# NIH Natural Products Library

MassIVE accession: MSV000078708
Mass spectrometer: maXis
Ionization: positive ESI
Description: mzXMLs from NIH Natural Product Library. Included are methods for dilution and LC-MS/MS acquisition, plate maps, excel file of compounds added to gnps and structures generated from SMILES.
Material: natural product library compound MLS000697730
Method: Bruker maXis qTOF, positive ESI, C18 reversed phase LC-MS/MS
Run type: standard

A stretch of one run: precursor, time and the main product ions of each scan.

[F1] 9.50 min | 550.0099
115.959 100
119.956 32
120.887 50
133.972 69
134.979 41
144.981 33
154.995 38
170.937 33
177.982 42
182.966 33
202.968 35
208.967 34
217.050 32
229.924 36
248.900 41
291.768 42
322.928 36
324.970 43
337.192 34
377.796 43
382.760 46
389.189 35
391.922 34
421.304 33
425.272 33
431.856 37
442.514 36
443.297 40
453.944 38
456.766 33
458.818 48
468.818 42
497.444 48
501.224 40
524.043 36
546.983 41

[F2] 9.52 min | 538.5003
150.972 100
166.948 96
176.017 85
220.932 44
291.863 75
331.761 79
339.943 62
349.834 79
358.795 79
368.305 100
368.358 52
369.823 48
371.897 56
387.412 38
401.109 73
421.778 79
424.964 69
433.495 90
433.947 75
441.250 65
451.997 69
453.958 83
471.900 83
475.752 40
489.899 75
495.134 73
510.077 60
527.223 67

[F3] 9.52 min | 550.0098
95.011 28
107.985 28
113.963 68
115.959 100
117.960 29
133.968 45
145.005 27
159.903 28
166.956 31
167.935 52
168.942 26
172.994 26
175.985 33
185.956 29
197.986 28
233.910 34
243.935 31
247.934 26
248.912 31
249.937 29
256.971 26
276.985 32
297.937 29
299.926 31
319.942 31
372.984 32
392.293 29
395.295 30
406.789 41
422.248 39
426.426 35
432.957 30
433.943 34
452.918 27
454.943 30
480.456 35

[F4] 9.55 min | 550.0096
115.958 100
116.964 13
117.958 13
133.969 22
154.993 12
165.934 13
166.944 20
167.934 13
175.985 13
227.006 13
230.942 13
232.924 12
238.965 12
247.936 15
247.983 13
250.911 13
273.923 15
297.951 12
306.964 13
339.972 16
350.963 13
351.892 13
357.740 14
362.931 15
363.842 15
363.967 12
385.468 17
418.750 13
421.798 13
433.935 20
452.234 13
467.466 17
480.387 21
485.938 13
517.181 15
545.944 18

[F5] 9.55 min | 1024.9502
108.047 46
473.930 32
566.751 40
566.960 25
571.871 24
600.682 26
616.853 43
677.982 33
729.263 23
733.591 23
746.646 26
750.507 25
816.806 50
817.591 27
856.992 29
899.916 22
921.960 20
922.034 25
923.032 28
941.439 32
944.015 34
983.928 20
983.985 23
985.902 23
991.403 30
1001.953 100
1002.180 30
1002.945 47
1003.887 24
1003.950 73
1004.944 39
1011.943 44
1013.985 28
1021.998 26
1022.985 21
1024.952 32

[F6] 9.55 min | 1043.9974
122.997 100
124.995 25
143.008 39
153.005 54
194.047 32
266.054 20
320.854 25
388.192 36
543.465 46
554.916 10
697.581 27
709.544 27
830.572 29
910.846 26
922.010 22
922.566 32
922.983 44
936.620 19
943.974 33
944.036 21
975.431 17
983.941 18
1001.915 36
1005.869 17
1005.958 44
1043.983 38
1043.999 31

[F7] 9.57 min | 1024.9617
103.955 24
179.110 21
220.938 21
294.068 33
347.964 29
564.876 18
595.023 19
643.886 21
764.987 23
771.834 29
811.910 20
824.869 19
830.400 19
840.461 28
856.654 25
869.894 34
921.938 20
923.207 22
933.863 19
945.002 30
980.604 21
983.935 38
984.072 20
985.977 22
987.997 28
989.311 19
999.838 25
1001.943 100
1002.910 25
1003.923 43
1003.995 28
1005.958 32
1011.898 40
1011.942 34
1013.940 19
1024.965 23

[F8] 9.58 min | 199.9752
96.953 51
111.966 43
112.956 89
113.967 42
114.961 30
115.979 30
116.929 41
116.965 33
117.937 46
120.951 42
125.962 51
128.952 37
130.960 42
131.976 31
132.975 39
135.940 100
138.953 18
139.978 39
140.952 37
141.963 32
142.937 40
154.990 57
155.963 53
156.964 39
158.960 38
165.900 46
174.973 43
181.934 29
182.079 51
190.895 25

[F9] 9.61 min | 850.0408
155.005 23
243.935 22
346.828 31
388.992 22
411.932 19
431.951 22
439.997 22
471.950 19
482.837 19
500.952 29
543.957 32
544.013 22
546.676 19
563.978 17
564.980 22
570.424 22
590.646 30
624.688 22
640.970 27
653.212 24
655.136 29
655.926 18
658.804 18
675.982 19
676.360 20
676.982 32
683.600 20
684.787 32
696.089 21
702.589 22
708.097 24
776.219 28
804.006 20
807.987 100
809.006 80
810.033 21

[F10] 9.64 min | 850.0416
121.076 29
154.998 32
173.127 19
234.958 26
255.983 19
288.013 25
305.213 24
307.805 18
348.967 18
359.938 22
450.268 30
460.986 25
471.935 17
491.288 25
507.329 19
515.969 18
543.973 20
595.338 20
626.072 28
645.083 26
655.968 30
675.969 48
677.385 21
689.101 21
691.072 18
692.858 21
695.039 21
696.982 22
704.347 20
761.802 32
774.584 25
807.997 100
808.091 22
809.009 19
809.965 21
810.962 18

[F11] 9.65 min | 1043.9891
101.104 53
122.997 73
124.993 100
129.052 45
143.006 39
143.027 34
151.002 36
196.033 38
298.136 27
707.128 38
707.165 20
819.504 10
820.336 13
831.627 27
857.575 39
863.395 35
878.538 30
887.468 20
889.171 40
922.001 21
922.070 31
939.772 16
943.959 21
1003.925 9
1005.944 37
1041.965 38

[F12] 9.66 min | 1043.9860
122.996 100
123.985 34
124.998 78
128.068 15
129.050 37
130.055 30
139.989 41
141.011 30
143.006 43
148.986 37
151.012 26
153.008 39
194.956 18
196.027 24
381.165 25
393.337 25
412.469 4
481.696 36
572.261 42
579.468 41
690.617 20
745.607 26
790.054 28
825.657 54
829.619 36
844.499 26
880.799 30
881.496 9
890.459 17
891.481 42
895.997 49
922.004 10
923.013 30
943.980 23
1005.938 33
1006.550 20

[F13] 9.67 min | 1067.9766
104.951 49
107.861 12
120.079 11
122.961 21
132.957 21
134.953 14
141.863 14
146.974 22
147.039 10
150.991 20
164.981 100
165.007 11
166.981 39
174.979 60
176.975 30
229.055 12
254.962 12
309.200 11
339.833 20
359.870 12
369.911 13
441.865 12
453.943 13
631.792 15
664.887 11
789.982 22
791.000 12
799.075 12
799.891 12
818.171 11
892.944 11
902.007 11
922.018 27
983.938 11
1001.947 20
1002.759 12

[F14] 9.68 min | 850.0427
175.985 18
248.925 24
258.969 19
278.105 17
328.806 15
329.232 24
359.953 19
391.902 28
407.721 17
451.984 23
471.939 22
471.991 19
495.966 16
544.965 16
563.972 21
564.942 16
581.904 14
640.688 32
655.691 23
658.120 17
658.722 16
670.137 22
675.980 14
676.992 15
679.802 15
684.230 17
688.542 14
690.638 19
703.877 24
731.054 17
789.623 22
806.870 17
807.667 22
808.009 100
808.985 35
815.020 21

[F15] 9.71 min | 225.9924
99.970 47
100.930 89
101.948 49
104.950 19
105.034 40
105.941 34
106.877 31
114.953 55
116.974 44
118.939 34
120.947 100
126.971 35
137.967 37
138.967 30
141.958 34
143.006 42
143.933 39
145.925 96
148.923 38
156.973 52
159.964 25
160.908 53
166.146 31
166.955 43
181.925 24
194.909 33
209.107 55
209.940 51
219.108 59
221.059 13

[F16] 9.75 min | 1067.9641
106.945 40
135.051 44
146.972 48
150.995 34
164.987 100
166.975 49
174.975 73
176.972 43
190.123 36
252.129 33
359.863 30
428.862 46
429.353 21
473.436 26
492.890 18
511.336 47
677.976 31
700.196 11
700.707 19
753.655 24
789.209 31
789.974 31
799.711 44
802.917 24
805.976 51
812.062 19
921.996 39
962.470 21
985.918 36
985.964 23
992.669 24
996.944 33
1001.952 26
1004.108 33
1012.140 56
1067.962 39

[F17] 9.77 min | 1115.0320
137.862 14
165.007 15
179.032 17
192.019 21
194.035 100
194.129 6
195.038 32
195.095 14
195.852 8
196.033 66
197.032 23
212.001 10
215.224 5
301.182 15
497.204 19
531.826 14
559.251 15
566.940 14
571.232 12
649.651 3
739.803 8
795.714 10
808.855 9
819.104 21
824.582 17
857.026 21
873.519 14
902.012 12
911.734 19
922.009 7
947.524 10
972.592 18
995.725 11
1053.962 16
1097.718 10

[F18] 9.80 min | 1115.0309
117.849 12
153.806 5
161.890 15
177.011 10
178.027 14
190.986 10
192.013 12
194.035 100
195.037 14
195.112 10
196.032 90
197.032 10
197.997 8
200.109 14
211.993 7
324.730 7
415.831 5
486.847 14
521.790 8
569.279 16
652.688 15
711.894 9
728.489 18
790.647 4
790.832 6
791.991 9
802.866 4
846.478 15
864.501 12
874.602 11
908.540 12
922.022 6
944.005 7
945.993 13
1014.922 10
1112.984 9

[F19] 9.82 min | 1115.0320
137.096 10
152.982 16
176.009 9
191.002 11
192.066 9
194.033 100
194.215 4
195.045 16
195.128 11
196.033 27
196.131 14
198.067 7
198.118 16
203.806 9
204.039 14
216.992 11
221.999 11
365.149 11
466.687 15
602.303 12
608.832 10
663.954 18
686.148 4
751.172 10
777.612 11
790.989 9
854.843 10
872.749 8
898.531 9
904.968 8
938.490 8
944.005 8
959.595 8
1011.963 10
1023.952 8
1112.699 10

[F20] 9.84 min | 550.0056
95.010 25
113.965 29
115.015 25
115.902 22
115.958 100
119.949 31
133.964 40
173.971 26
208.926 23
211.955 25
221.160 34
221.930 23
226.928 33
247.936 32
254.930 25
299.964 29
315.953 23
321.928 66
328.399 25
338.927 25
366.904 26
370.980 23
380.827 23
391.914 26
421.937 33
424.468 27
433.938 28
448.757 24
449.183 22
451.946 25
457.919 25
459.987 34
474.949 24
537.104 23
545.964 24

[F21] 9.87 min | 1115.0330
101.136 12
107.969 12
128.154 11
138.133 10
150.809 10
176.028 13
192.013 6
193.954 9
194.034 100
195.034 12
196.030 47
216.002 12
461.833 10
463.863 6
466.920 12
490.547 8
536.657 15
538.673 6
580.427 13
668.618 10
682.638 6
688.720 6
689.797 7
794.553 6
828.646 8
838.109 9
846.924 9
862.057 11
881.815 10
922.016 10
947.917 9
956.490 10
975.506 10
979.918 7
980.772 12
1056.930 10

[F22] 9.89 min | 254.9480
120.918 45
132.901 21
145.012 31
149.011 44
156.063 40
165.895 17
166.922 45
167.917 40
168.926 40
169.918 43
170.921 41
173.822 57
178.915 27
183.911 65
185.923 38
186.928 48
193.904 100
194.987 36
198.928 48
201.869 39
212.164 40
219.877 54
234.960 33

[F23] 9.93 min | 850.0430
107.965 21
164.978 20
229.082 27
245.935 18
262.817 24
279.158 23
299.943 24
359.942 24
368.886 27
391.938 20
399.031 20
409.987 30
440.017 17
440.844 17
468.745 21
471.973 17
499.087 23
510.679 20
521.963 16
523.945 23
526.122 16
532.069 20
535.813 23
543.952 25
590.815 23
594.702 18
601.604 22
604.253 25
621.840 30
655.967 16
683.657 16
709.660 24
732.146 22
808.000 100
808.232 22
808.987 31

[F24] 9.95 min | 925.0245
453.955 7
565.963 8
657.973 3
677.975 12
789.994 12
790.997 5
922.007 100
923.013 55

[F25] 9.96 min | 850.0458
135.000 30
186.216 25
245.938 31
275.823 21
302.936 19
328.954 47
355.087 20
357.951 25
359.942 25
388.992 33
431.943 25
469.961 21
511.979 22
523.956 16
526.885 23
543.943 19
543.998 23
554.039 23
573.041 19
581.813 22
583.980 18
586.763 24
598.372 17
646.838 27
663.686 19
675.976 26
675.995 20
681.733 20
694.021 16
695.999 25
734.032 17
806.553 25
808.012 100
808.968 29
809.017 17
809.976 21

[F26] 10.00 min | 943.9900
129.990 40
158.031 4
165.027 23
250.224 4
303.189 32
367.881 29
423.320 31
451.993 35
516.502 37
538.664 22
540.675 34
550.788 27
563.775 54
608.620 12
621.910 24
626.735 27
630.647 35
637.995 19
658.753 19
710.838 31
736.699 24
777.684 20
783.951 13
784.776 27
799.700 14
807.967 17
824.257 18
851.622 36
853.540 24
859.111 4
863.969 27
894.878 28
903.041 24
921.919 27
943.995 100
